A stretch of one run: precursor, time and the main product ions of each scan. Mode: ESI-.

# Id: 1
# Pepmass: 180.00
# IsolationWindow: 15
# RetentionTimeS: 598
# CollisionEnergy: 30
mass/charge  relative abundance [%]
118.96  62
146.96  100
174.96  7

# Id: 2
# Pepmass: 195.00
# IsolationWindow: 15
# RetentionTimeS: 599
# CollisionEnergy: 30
mass/charge  relative abundance [%]
61.99  38
108.99  12
123.01  11
132.98  19
150.99  28
152.97  27
154.95  27
160.98  17
166.98  18
168.96  100
169.96  10
181.00  10
182.98  30
186.97  12

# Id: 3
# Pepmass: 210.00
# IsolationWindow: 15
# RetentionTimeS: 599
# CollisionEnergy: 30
mass/charge  relative abundance [%]
132.98  5
144.01  22
168.96  64
169.96  7
170.96  6
180.96  10
182.98  100
183.98  12
184.97  7
196.99  10
197.99  25
200.99  9
204.03  28
207.01  9

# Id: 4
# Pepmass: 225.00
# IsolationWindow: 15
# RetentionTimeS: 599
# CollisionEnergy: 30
mass/charge  relative abundance [%]
68.99  5
112.98  7
130.98  10
132.98  8
146.96  5
152.97  22
158.98  5
166.98  24
180.96  18
194.98  22
196.94  4
196.99  100
197.99  12
198.99  8

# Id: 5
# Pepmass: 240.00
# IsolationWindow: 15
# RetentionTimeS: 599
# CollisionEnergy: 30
mass/charge  relative abundance [%]
102.99  23
118.96  14
130.98  20
132.98  38
146.96  65
150.99  65
174.96  48
181.00  61
196.94  32
202.99  13
209.00  100
210.00  20
210.96  17
210.99  15

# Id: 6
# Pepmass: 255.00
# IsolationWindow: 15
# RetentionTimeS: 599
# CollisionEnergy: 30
mass/charge  relative abundance [%]
89.01  13
102.99  64
103.99  11
117.00  54
120.95  15
130.98  100
131.98  14
132.98  17
158.98  22
188.97  19
202.99  14
214.99  16
230.98  15
255.23  42

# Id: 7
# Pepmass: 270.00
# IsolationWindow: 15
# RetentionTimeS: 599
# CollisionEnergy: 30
mass/charge  relative abundance [%]
61.99  25
102.99  42
104.98  10
117.00  26
118.96  17
130.98  100
131.98  14
132.98  44
146.96  52
147.97  10
158.98  55
160.98  23
174.95  28
220.93  10

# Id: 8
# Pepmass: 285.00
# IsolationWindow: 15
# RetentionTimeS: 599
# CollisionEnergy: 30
mass/charge  relative abundance [%]
68.99  6
102.99  9
118.96  16
130.98  40
132.98  22
146.96  100
158.98  22
160.98  14
174.96  81
224.98  8
248.92  7
252.98  16
276.92  6
283.26  16

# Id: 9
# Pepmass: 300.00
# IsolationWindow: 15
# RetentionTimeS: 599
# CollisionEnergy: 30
mass/charge  relative abundance [%]
118.96  16
146.96  100
174.95  81

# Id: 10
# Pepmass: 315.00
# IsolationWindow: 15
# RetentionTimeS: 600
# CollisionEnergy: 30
mass/charge  relative abundance [%]
61.99  19
118.97  11
132.98  12
146.96  42
150.95  25
150.99  10
174.95  28
178.95  11
183.01  63
184.02  9
234.94  11
280.95  8
311.17  100
312.17  23

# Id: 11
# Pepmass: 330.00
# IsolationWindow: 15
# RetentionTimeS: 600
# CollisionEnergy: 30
mass/charge  relative abundance [%]
68.99  60
87.01  8
102.99  6
132.98  6
146.96  6
166.99  34
183.01  58
184.02  8
220.93  7
236.91  7
264.90  6
325.18  100
326.19  23
327.18  5

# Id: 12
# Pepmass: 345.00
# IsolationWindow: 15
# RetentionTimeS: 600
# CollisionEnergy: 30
mass/charge  relative abundance [%]
102.99  24
130.98  28
132.98  26
146.96  37
174.95  18
180.96  18
183.01  87
194.98  17
220.93  22
266.93  22
310.92  27
324.94  20
339.20  100
340.20  29

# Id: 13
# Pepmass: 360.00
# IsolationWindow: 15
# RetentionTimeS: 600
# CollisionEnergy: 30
mass/charge  relative abundance [%]
130.98  30
132.98  38
146.96  100
150.99  20
174.95  67
181.00  32
209.00  46
220.93  35
234.94  45
252.95  21
266.93  22
280.95  25
310.96  32
338.95  57

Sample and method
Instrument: Thermo Q Exactive Orbitrap
Sample: run type: standard; material: small molecule standard mixes; method: negative ion mode, C18 reversed phase; sample source: standards (STD); chromatography: Reversed phase; Thermo Hypersil GOLD aQ C18 (100 x 2.1mm,1.9um); pulldowngroup: standards
Study: The native small molecule interaction landscape of transcription factors and essential enzymes in E. coli
